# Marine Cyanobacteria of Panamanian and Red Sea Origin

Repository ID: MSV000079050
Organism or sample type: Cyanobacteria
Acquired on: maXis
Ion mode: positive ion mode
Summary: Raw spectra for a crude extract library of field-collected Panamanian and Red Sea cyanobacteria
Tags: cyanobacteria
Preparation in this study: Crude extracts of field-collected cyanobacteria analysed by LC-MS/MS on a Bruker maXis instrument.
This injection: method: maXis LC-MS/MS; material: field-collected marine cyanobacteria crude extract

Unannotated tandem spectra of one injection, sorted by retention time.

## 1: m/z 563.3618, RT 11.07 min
strong (>30%): 179.0717 197.0809 560.3868 561.4075 563.3564
medium (5-30%): 151.0767 239.0948 262.2530 297.2450 311.2901 391.2110 448.2630 451.2285 547.5271

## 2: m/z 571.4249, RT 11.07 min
strong (>30%): 571.4176
medium (5-30%): 135.0773 181.0462 207.0640 215.2027 265.2083 279.2376 299.2007 303.2376 317.2081 327.1422 568.3769 569.3148 569.4108

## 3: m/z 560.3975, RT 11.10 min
strong (>30%): 179.0699 560.3936
medium (5-30%): 151.0743 161.0965 197.0830 239.0907 257.1025 391.2115 394.2356 448.2588 505.4117 546.5299 557.4169 558.3701

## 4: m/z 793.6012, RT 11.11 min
strong (>30%): 793.5968
medium (5-30%): 789.5082
weak (<5%): 161.1005 203.1436 277.1956 291.1937 336.2283 337.1625 345.1261 397.9007 462.1643 625.3515 791.4573 791.5388

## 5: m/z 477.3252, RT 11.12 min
strong (>30%): 477.3187
medium (5-30%): 153.0545 365.1907
weak (<5%): 105.0712 107.0861 164.1487 171.0675 244.1313 253.0706 311.2912 312.2982 366.2031 475.3411

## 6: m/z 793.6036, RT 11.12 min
strong (>30%): 793.5952
weak (<5%): 332.1864 416.2318 435.2363 477.3291 484.3439 513.2095 540.3252 560.3909 755.5696 791.4842

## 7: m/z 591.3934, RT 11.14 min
strong (>30%): 589.4319 591.3883
medium (5-30%): 135.1183 138.0885 283.2676 291.1900 319.2232 368.1430 461.2458 479.2621 574.4750 576.5284 588.4316 589.3207

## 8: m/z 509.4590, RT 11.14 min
strong (>30%): 509.4540
medium (5-30%): 102.9548 119.0863 130.9915 280.1615 330.3640 413.2636 434.2765 507.2017 507.4369

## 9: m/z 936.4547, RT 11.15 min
strong (>30%): 477.3174 478.3168
medium (5-30%): 140.1142 188.1003 231.0932 329.1794 358.2028 479.3281 563.3734 591.3953 772.0642 932.5917 933.5887 934.6357

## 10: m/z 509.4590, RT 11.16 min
strong (>30%): 509.4532
medium (5-30%): 143.0524 177.1627 329.0965 413.2667 413.3120 507.3748 507.4344
weak (<5%): 436.2518

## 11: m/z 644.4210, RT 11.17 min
strong (>30%): 644.4142
medium (5-30%): 234.1479 262.1450 280.1505 281.1470 320.1491 472.2690 473.2701 474.2774 477.3190 532.2930 585.3971 586.4111 642.4637

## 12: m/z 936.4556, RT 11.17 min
strong (>30%): 477.3185 478.3222 479.3257
medium (5-30%): 140.1118 365.1970 443.2251 480.3143 480.3504 594.2715 627.4251 904.0780 932.5753 932.6425 933.5740

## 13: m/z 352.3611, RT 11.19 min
strong (>30%): 352.3584
medium (5-30%): 142.1260 184.1743 197.1140 223.1963 313.2962 331.3034

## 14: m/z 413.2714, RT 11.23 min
strong (>30%): 175.0786 189.0190 191.1400 239.1815 301.1394 302.1445 377.3774 394.4045 395.4078 411.3070 411.3423

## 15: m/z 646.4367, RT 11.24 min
strong (>30%): 189.1282 216.1341 232.1384 234.1491 244.1311 474.2792 586.4074 587.4028 644.4127
medium (5-30%): 205.0844 262.1481 472.2695 526.3883 534.3035

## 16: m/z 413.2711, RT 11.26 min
strong (>30%): 413.2656
medium (5-30%): 301.1405 377.3756 394.4065
weak (<5%): 109.0997 125.0954 149.1384 171.0014 189.0204 190.8128 268.2605 325.0425 328.3136 395.4082

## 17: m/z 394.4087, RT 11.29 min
strong (>30%): 149.0236 150.0274
medium (5-30%): 125.0601 151.0320 153.0582 167.0333 168.0368 171.0630 392.2787 394.4066
weak (<5%): 121.0276 135.0433 160.1373

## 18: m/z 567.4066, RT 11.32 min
strong (>30%): 262.2537 546.5259 547.5249 548.5322
medium (5-30%): 119.0896 250.2521 263.2556 265.2686 280.2618 290.2819 291.2902 528.5118 549.5385 565.3694

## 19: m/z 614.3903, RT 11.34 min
strong (>30%): 614.3842
medium (5-30%): 235.0266 265.0486 267.0488 291.0905 301.0007 316.1271 319.0088 326.9778 344.9897 428.2574 457.1138 558.3160 569.2417

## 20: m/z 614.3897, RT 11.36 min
strong (>30%): 319.0087 614.3835
medium (5-30%): 263.0614 265.0475 291.0880 300.9977 316.1195 321.0038 326.9800 344.9910 428.2489 457.1146 459.1169 569.2382

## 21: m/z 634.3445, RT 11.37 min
strong (>30%): 634.3387
medium (5-30%): 223.1444 251.1368 381.2799 477.2646 503.2397 504.2481 562.3547 577.4603 578.4627 590.3442 606.3484 616.4992 631.4454

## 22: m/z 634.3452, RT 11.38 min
strong (>30%): 634.3390
medium (5-30%): 121.1019 246.1494 479.2426 503.2416 504.2495 505.2420 562.3532 577.4561 588.3307 589.3506 590.3468 606.3477 607.3683

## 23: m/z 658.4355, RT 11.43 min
strong (>30%): 658.4319
medium (5-30%): 228.1360 246.1458 247.1441 256.1320 274.1453 325.2940 426.2603 486.2792 546.3023 598.4078 599.3922 656.4744 656.6164

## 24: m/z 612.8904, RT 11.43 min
strong (>30%): 149.0217 249.0394 257.0105 263.0572 291.0903 316.1256 319.0100 326.9821 344.9895 372.1846 457.1129 569.2356 612.8917
medium (5-30%): 265.0496

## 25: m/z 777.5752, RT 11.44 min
strong (>30%): 391.2824 413.2661
medium (5-30%): 301.1403 392.2850 414.2675

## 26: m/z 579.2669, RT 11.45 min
strong (>30%): 503.2449 579.2612
medium (5-30%): 420.2316 421.2362 504.2483 535.2708 536.2725 551.2632
weak (<5%): 488.2213 492.2165 492.2488 505.2452 508.2911 552.2709

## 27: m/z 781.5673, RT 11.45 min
strong (>30%): 391.2830 413.2672
medium (5-30%): 301.1407 392.2857 414.2699
weak (<5%): 393.2886

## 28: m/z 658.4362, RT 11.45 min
strong (>30%): 658.4284
medium (5-30%): 201.1308 219.1382 246.1485 256.1347 274.1436 292.1542 314.1382 426.2613 486.2805 538.3853 546.3016 598.4082
weak (<5%): 374.1592

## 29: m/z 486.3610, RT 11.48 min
strong (>30%): 486.3549
medium (5-30%): 248.1257 262.1080 266.1326 374.2267
weak (<5%): 252.1289 391.2751 483.3574 483.3866 484.3742 484.4743

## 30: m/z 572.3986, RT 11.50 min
strong (>30%): 572.3923
medium (5-30%): 202.1217 220.1344 248.1275 266.1410 288.1210 348.1427 400.2451 460.2673 461.2722 512.3721 513.3754
weak (<5%): 175.1122 249.1320

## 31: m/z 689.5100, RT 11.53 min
strong (>30%): 689.5002
medium (5-30%): 142.1288 185.1525 335.2189 336.2289 392.2480 511.8391 577.3662 686.3641 686.4711 686.5244 687.3961 687.4647
weak (<5%): 216.9629

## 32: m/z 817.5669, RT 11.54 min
strong (>30%): 413.2650 414.2704 427.2820
medium (5-30%): 301.1422 415.2637 428.2859 429.2423 430.2835 431.3502 445.3087 473.2847 517.2803 811.3403 817.5558

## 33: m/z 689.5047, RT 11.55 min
strong (>30%): 689.5015
medium (5-30%): 124.0371 185.1553 310.1022 335.2175 336.2430 391.2465 642.5268 673.4823 685.5871 686.4547 686.5092 687.4641 687.5648

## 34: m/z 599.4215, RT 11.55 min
strong (>30%): 115.0728 171.0960 221.1233 299.1993 312.3228 413.3472 454.3729 497.2713 584.4926 596.5049 597.3058 597.4568 597.5018 597.9172

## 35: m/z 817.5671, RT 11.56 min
strong (>30%): 413.2676 414.2715 427.2834 428.2858
medium (5-30%): 301.1406 415.2649 429.2399 429.2862 431.3484 432.3434 517.2828 539.2563 775.0242 814.5281

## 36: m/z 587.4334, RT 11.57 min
strong (>30%): 587.4296
medium (5-30%): 117.0682 145.1000 251.2018 264.1881 277.2236 278.2470 296.2568 314.2640 331.1884 332.1881 569.4985 584.5613 585.3932

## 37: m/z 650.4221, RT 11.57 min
strong (>30%): 396.1946 650.4163
medium (5-30%): 199.1159 217.1239 263.1999 292.1549 397.1883 398.2006 457.2945 538.3466 634.5057 647.4232 647.4988 648.4841

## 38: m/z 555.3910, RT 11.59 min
strong (>30%): 555.3834
medium (5-30%): 91.0529 107.0838 109.1040 190.0583 264.2663 265.2673 534.5258 535.5357 536.4846 536.5339 537.5341 553.2780 553.4230

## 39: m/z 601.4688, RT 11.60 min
strong (>30%): 599.4106 601.4641
medium (5-30%): 149.0973 322.1630 335.2091 344.2173 349.2091 369.2567 397.2937 558.5165 598.3120 599.4644 599.5204 599.5834

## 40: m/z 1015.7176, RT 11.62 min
strong (>30%): 1015.7029
medium (5-30%): 259.2023 357.2004 441.3166 615.4406 621.4343 685.4593 703.4754 704.4741 1012.7214 1013.6880
weak (<5%): 209.1230 335.2203 1012.6698

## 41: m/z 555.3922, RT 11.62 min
strong (>30%): 555.3843
medium (5-30%): 169.8875 264.2691 265.2724 278.2750 282.2770 283.1817 297.1450 371.2078 517.5051 534.5233 535.5274 537.4714 553.2755

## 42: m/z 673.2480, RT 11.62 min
strong (>30%): 673.2411
medium (5-30%): 182.0838 534.2534 538.2067 542.2399 571.2150 586.2294 595.2047 611.4686 613.2167 618.3948 629.2486 655.2159 671.5128

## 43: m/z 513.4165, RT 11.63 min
strong (>30%): 511.3555 513.4106
medium (5-30%): 121.1083 122.0974 191.1068 270.7738 329.2186 351.2257 413.2646 414.2779 477.4699 510.8415 511.8014

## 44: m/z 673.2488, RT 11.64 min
strong (>30%): 673.2419
medium (5-30%): 200.0894 434.2392 505.2729 506.2613 533.2578 537.2051 539.1996 569.2255 571.2201 586.2347 613.2267 671.4596 671.5117

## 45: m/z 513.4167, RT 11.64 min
strong (>30%): 511.3589 513.4120
medium (5-30%): 271.1174 413.2656 425.7061 510.2591
weak (<5%): 122.0962 329.2095 414.2672 511.4297

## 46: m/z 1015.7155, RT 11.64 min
strong (>30%): 1015.7025
medium (5-30%): 703.4655 1011.6907 1012.6728 1013.6793
weak (<5%): 265.1454 277.2134 295.2264 613.4405 685.4761 704.4766 899.7956 1011.6291 1011.7502

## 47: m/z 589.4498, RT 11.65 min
strong (>30%): 587.4269 589.4442
medium (5-30%): 135.1228 151.0363 193.0471 195.0990 321.3204 333.2034 335.2193 476.2752 551.9219 586.5811 587.5300 587.5660

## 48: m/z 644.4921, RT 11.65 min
strong (>30%): 644.4825
medium (5-30%): 205.9531 281.1385 299.1524 334.2328 388.2808 418.2859 419.2912 448.3007 475.2656 476.3358 641.4684 642.3938 642.4799

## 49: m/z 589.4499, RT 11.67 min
strong (>30%): 589.4421
medium (5-30%): 135.1115 235.1279 290.2448 331.1851 332.1929 391.2079 587.4263
weak (<5%): 171.0849 319.2221 335.2218 360.3076 568.5545 586.4564

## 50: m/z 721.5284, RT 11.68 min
strong (>30%): 721.5204
medium (5-30%): 70.9295 157.1041 249.1631 407.2812 439.2450 615.1628 663.4929 704.5068 718.3694 718.4460 718.5024 719.1831 719.4923

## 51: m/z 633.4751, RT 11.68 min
strong (>30%): 633.4673
medium (5-30%): 167.0817 216.1049 223.1442 264.2750 301.2321 307.1957 577.4515 600.5148 616.4797 630.4230 630.5109 631.4429 631.5540

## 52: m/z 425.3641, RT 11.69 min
strong (>30%): 425.3609
medium (5-30%): 368.2299
weak (<5%): 370.2510

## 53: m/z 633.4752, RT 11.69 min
strong (>30%): 633.4692
medium (5-30%): 139.0702 189.1658 193.1638 269.1483 283.2662 336.2974 577.4574 578.4479 616.4854 616.5254 630.4861 631.4460 631.5018

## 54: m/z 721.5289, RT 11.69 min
strong (>30%): 719.4827 721.5223
medium (5-30%): 146.1183 264.2672 275.1248 291.2003 293.1312 387.7428 435.2350 607.3569 663.4935 667.4832 718.1856 719.1924

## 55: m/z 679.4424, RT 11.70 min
strong (>30%): 677.4270 677.4954 679.4326
medium (5-30%): 140.1017 195.0993 215.0760 239.0937 251.0944 279.0889 394.1722 396.1910 505.2766 619.4171 676.4341

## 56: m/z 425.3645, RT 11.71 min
strong (>30%): 425.3601
weak (<5%): 94.0664 119.0881 131.0861 163.0370 171.1161 175.1196 341.1761 353.2057 370.2471 406.3586 423.2957

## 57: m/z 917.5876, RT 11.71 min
strong (>30%): 639.2836 917.5796
medium (5-30%): 503.2477 521.2535 552.2699 553.2730 565.2370 579.2570 580.2601 607.2547 640.2833 799.5514 885.5435 886.5489

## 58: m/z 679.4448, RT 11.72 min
strong (>30%): 677.4249 677.4970 679.4362
medium (5-30%): 205.0896 221.0793 237.0743 239.0891 279.0861 297.0999 396.1874 477.3227 505.2743 617.3984 676.4315

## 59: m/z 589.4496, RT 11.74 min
strong (>30%): 589.4435
medium (5-30%): 463.3001 479.2628 587.4284 587.4429 587.4540
weak (<5%): 149.0577 156.0772 177.0879 199.0924 367.1373 480.2635 535.3278 586.4171

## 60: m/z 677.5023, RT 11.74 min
strong (>30%): 677.4935
medium (5-30%): 233.0788 237.0732 239.0910 279.0855 396.1827 505.2721 565.2863 674.4529 674.5231 675.4612
weak (<5%): 193.0844 219.0587 617.4180

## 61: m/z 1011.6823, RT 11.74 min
strong (>30%): 1011.6682
medium (5-30%): 295.2256 311.2550 335.2202 589.4434 590.4492 591.3807 592.3844 645.4719 699.4436 703.4713 1007.7173 1008.6436 1009.8121

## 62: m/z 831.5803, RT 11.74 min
strong (>30%): 413.2653 441.2964 442.3005
medium (5-30%): 180.1023 199.0734 301.1391 414.2647 426.3549 761.5012 829.5365
weak (<5%): 237.1405 274.2245 302.1546 828.5163

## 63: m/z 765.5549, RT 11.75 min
strong (>30%): 765.5440
medium (5-30%): 165.0988 204.0455 237.1134 265.1024 283.1177 324.1191 425.3685 441.3045 606.4548 679.5300 761.6753 762.5425 763.4633

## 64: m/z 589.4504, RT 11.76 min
strong (>30%): 589.4447
medium (5-30%): 156.0780 177.0888 193.0501 479.2632 503.2471 549.2858 587.4182
weak (<5%): 127.0352 137.0588 419.2495 481.2719 504.2557 587.4620

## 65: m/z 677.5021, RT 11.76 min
strong (>30%): 677.4940
medium (5-30%): 193.0851 221.0730 237.0782 239.0936 279.0829 674.4554 675.4504
weak (<5%): 289.1462 297.0916 393.1461 565.3082 674.4198 675.5576

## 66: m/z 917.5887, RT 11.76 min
strong (>30%): 579.2565 639.2833 917.5812
medium (5-30%): 480.2640 521.2524 552.2686 553.2748 565.2487 580.2655 606.2435 607.2568 608.2592 885.5455 915.5657

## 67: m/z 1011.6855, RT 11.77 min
strong (>30%): 591.3846 593.2756 1011.6767
medium (5-30%): 277.2145 503.2437 589.4385 591.4536 592.3854 592.4579 594.2758 595.2854 595.4250 700.4507 1007.6863

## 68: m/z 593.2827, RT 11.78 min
strong (>30%): 503.2448 504.2472 549.2864 591.3875 593.2761
medium (5-30%): 420.2312 421.2387 488.2187 505.2447 521.2950 550.2921 565.2817 590.4474 591.4534

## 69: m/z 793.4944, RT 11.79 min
strong (>30%): 793.4848
medium (5-30%): 349.1985 381.3309 467.2678 489.2460 490.2452 791.5362
weak (<5%): 133.0988 215.1620 408.2618 790.6295 791.4091 791.4926 791.6309

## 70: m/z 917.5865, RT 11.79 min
strong (>30%): 579.2557 607.2543 639.2836 917.5768
medium (5-30%): 503.2414 521.2567 552.2750 553.2816 580.2643 608.2670 640.2789 885.5557 886.5555 914.6577

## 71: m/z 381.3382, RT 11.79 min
strong (>30%): 381.3348
medium (5-30%): 365.3048
weak (<5%): 126.0366

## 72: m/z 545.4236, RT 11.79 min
strong (>30%): 545.4188
medium (5-30%): 171.0643 293.2113 543.3954
weak (<5%): 95.0881 111.0760 187.1470 193.1224 205.1554 447.3481 471.3898 522.9855 531.4883 542.3650

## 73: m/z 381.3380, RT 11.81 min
strong (>30%): 381.3346
medium (5-30%): 126.0412 172.1298 237.1837 379.3803
weak (<5%): 303.1407 379.1924

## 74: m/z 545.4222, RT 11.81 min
strong (>30%): 545.4177
medium (5-30%): 201.1246 275.2039 529.5048 542.5120 543.4016
weak (<5%): 95.0884 121.1051 124.0877 135.1194 247.1769 273.1786 419.2816 468.8191

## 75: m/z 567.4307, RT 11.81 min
strong (>30%): 133.1010 139.0748 161.0591 211.0596 213.0767 235.0580 243.0809 253.0708 309.1314 356.3099 356.6731 366.3012 399.2690 441.3211

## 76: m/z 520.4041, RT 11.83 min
strong (>30%): 520.3967
medium (5-30%): 149.0940 151.0783 191.1045 241.0673 250.1441 251.1547 271.1537 278.1326 296.1431 311.2975 397.2804 408.2688 518.3849

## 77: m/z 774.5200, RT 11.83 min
strong (>30%): 774.5129
medium (5-30%): 231.0987 270.1530 272.1696 277.1068 288.1617 295.1196 334.1659 351.1757 602.3754 712.4760 714.4849 771.4852 772.4977

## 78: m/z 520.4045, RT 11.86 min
strong (>30%): 250.1430 520.3992
medium (5-30%): 163.1072 188.1095 191.1057 208.1321 209.1182 232.1317 251.1497 271.1521 278.1385 296.1497 409.2843 459.4295

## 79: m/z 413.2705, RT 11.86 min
strong (>30%): 413.2677
medium (5-30%): 137.1350 189.0129 214.1887 359.3641 370.2361 411.3163
weak (<5%): 301.1432 355.2380

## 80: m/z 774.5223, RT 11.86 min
strong (>30%): 774.5150
medium (5-30%): 190.1435 201.1205 249.1126 277.1059 295.1159 306.1660 334.1638 335.1662 351.1745 600.3354 602.3682 714.4940 772.4946

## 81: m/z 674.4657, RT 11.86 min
strong (>30%): 671.4861 672.4919 674.4602
medium (5-30%): 150.0909 294.1302 335.2180 336.2271 365.1945 391.2843 477.3199 529.3829 559.2322 591.2595 612.4429

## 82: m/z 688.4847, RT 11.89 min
strong (>30%): 205.0876 251.0928 688.4751
medium (5-30%): 189.0936 223.0965 233.0803 252.0944 269.1003 317.1759 325.1654 407.1661 519.2949 631.4146 686.4670

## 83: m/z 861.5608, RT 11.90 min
strong (>30%): 415.1749 441.2975 442.3009 527.3011
medium (5-30%): 163.1103 416.1772 471.2377 472.2448 528.3035 563.2270 637.2981 693.3626 731.4125 749.4231

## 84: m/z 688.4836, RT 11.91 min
strong (>30%): 205.0860 233.0820 251.0919 269.1003
medium (5-30%): 177.0931 223.0959 252.0922 325.1637 519.2901 571.3972 576.3466 631.4182 632.4218 686.4609

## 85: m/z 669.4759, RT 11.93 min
strong (>30%): 669.4665
medium (5-30%): 187.0741 205.0870 244.1255 250.1396 251.0935 269.1003 308.1689 311.2899 325.1661 350.1966 421.2638 667.4363 667.4832

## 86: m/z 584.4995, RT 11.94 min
strong (>30%): 135.0805 149.0947 151.0707 212.0629 225.0766 281.1370 441.3151 442.3231 515.3457 546.3821 567.4780 568.4724 582.4432
medium (5-30%): 105.0722

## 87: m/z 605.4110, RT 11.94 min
strong (>30%): 129.0683 207.0736 225.0756 269.1010 393.1660 493.2793 494.2824 586.4883 590.4739 603.4098 603.4609 603.5576
medium (5-30%): 305.1692 572.4577

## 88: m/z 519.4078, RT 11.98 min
strong (>30%): 165.0911 250.1422 279.1391 291.1952 292.2047 296.1523 415.2228 477.3016 516.3597 517.3749 517.4757
medium (5-30%): 516.4579

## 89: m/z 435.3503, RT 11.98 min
strong (>30%): 179.1075 435.3479
medium (5-30%): 105.0765 121.0673 133.1003 135.1185 137.0954 149.0232 150.0254 161.0979 176.8426 180.1102 197.1188 433.3604

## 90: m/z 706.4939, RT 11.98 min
strong (>30%): 706.4850
medium (5-30%): 91.0511 123.0787 146.1171 441.3051 462.2451 569.4371 587.4558 703.3046 703.4901 704.4780
weak (<5%): 122.0910 592.3423 692.5417

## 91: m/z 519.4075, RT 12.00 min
strong (>30%): 519.4003
medium (5-30%): 250.1420 291.1919 517.3658
weak (<5%): 131.0820 154.8513 210.1435 278.1405
